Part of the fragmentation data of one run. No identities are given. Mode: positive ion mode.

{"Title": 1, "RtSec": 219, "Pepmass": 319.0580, "msms": {"153.0164": 5453, "155.0728": 4070, "163.0728": 5444, "167.0363": 9142, "173.0793": 6038, "173.9988": 3962, "250.0739": 4424, "259.0664": 4652, "259.0849": 8283, "305.1610": 10000}}

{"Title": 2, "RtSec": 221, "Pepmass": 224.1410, "msms": {"58.0642": 462, "79.0547": 788, "93.0702": 3893, "97.9685": 1653, "101.9506": 1000, "121.0642": 3101, "137.9695": 801, "141.9580": 775, "165.0553": 10000, "166.0602": 539}}

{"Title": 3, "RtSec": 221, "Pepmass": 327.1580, "msms": {"123.0430": 5198, "137.0595": 6824, "147.1170": 4190, "163.0778": 10000, "164.0441": 4391, "165.0862": 3948, "188.9908": 3826, "250.0917": 4633, "277.0893": 4752, "311.0959": 6993}}

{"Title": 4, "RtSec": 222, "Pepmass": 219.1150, "msms": {"131.0857": 1921, "141.0709": 1199, "157.0634": 1579, "159.0811": 2519, "174.0680": 2770, "175.0742": 1593, "186.0697": 1188, "189.0916": 10000, "190.0941": 1547, "201.0909": 3359}}

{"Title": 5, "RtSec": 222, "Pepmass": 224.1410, "msms": {"79.0545": 647, "93.0705": 3385, "97.9684": 1398, "101.9515": 863, "119.0492": 706, "121.0649": 2970, "122.0661": 375, "141.9600": 922, "165.0551": 10000, "166.0584": 1267}}

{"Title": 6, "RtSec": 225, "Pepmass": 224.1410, "msms": {"79.0547": 706, "93.0698": 2916, "97.9697": 1410, "101.9489": 1182, "121.0648": 3344, "122.0688": 627, "137.9666": 513, "141.9593": 1060, "165.0542": 10000, "166.0598": 861}}

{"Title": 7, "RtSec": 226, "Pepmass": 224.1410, "msms": {"79.0541": 418, "93.0704": 3015, "97.9692": 1086, "101.9512": 1321, "119.0497": 661, "121.0658": 3526, "141.9584": 580, "165.0551": 10000, "166.0602": 876, "182.9629": 589}}

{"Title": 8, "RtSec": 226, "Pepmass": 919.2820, "msms": {"85.0284": 1411, "145.0502": 2659, "147.0446": 8916, "148.0467": 895, "163.0593": 984, "291.0855": 1591, "303.0500": 10000, "304.0544": 1203, "309.0963": 9438, "310.1014": 1903}}

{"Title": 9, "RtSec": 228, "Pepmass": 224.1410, "msms": {"79.0549": 608, "93.0709": 2544, "97.9700": 1461, "101.9501": 908, "119.0507": 446, "121.0657": 2178, "122.0705": 417, "141.9600": 762, "165.0561": 10000, "166.0572": 1078}}

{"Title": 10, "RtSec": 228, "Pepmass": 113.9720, "msms": {"59.0729": 3066, "62.0208": 5840, "72.9386": 4668, "72.9459": 1155, "74.0986": 1434, "77.0401": 10000, "82.9974": 4868, "90.0471": 2255, "91.0223": 1691, "91.0552": 3638}}

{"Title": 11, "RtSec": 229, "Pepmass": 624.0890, "msms": {"287.0565": 742, "304.0099": 10000, "305.0127": 2106, "306.0071": 1118, "316.0092": 2600, "317.0136": 541, "436.0328": 755, "454.0428": 3298, "456.0454": 367, "472.0509": 323}}

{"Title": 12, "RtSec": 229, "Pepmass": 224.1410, "msms": {"79.0545": 560, "93.0710": 3319, "97.9705": 665, "101.9504": 1076, "121.0658": 2876, "122.0679": 361, "138.9681": 369, "141.9587": 411, "165.0551": 10000, "166.0583": 1090}}

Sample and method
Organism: Camellia sinensis
Study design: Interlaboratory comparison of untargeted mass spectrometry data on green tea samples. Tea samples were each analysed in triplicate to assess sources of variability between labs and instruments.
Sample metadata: material: green tea
Dataset: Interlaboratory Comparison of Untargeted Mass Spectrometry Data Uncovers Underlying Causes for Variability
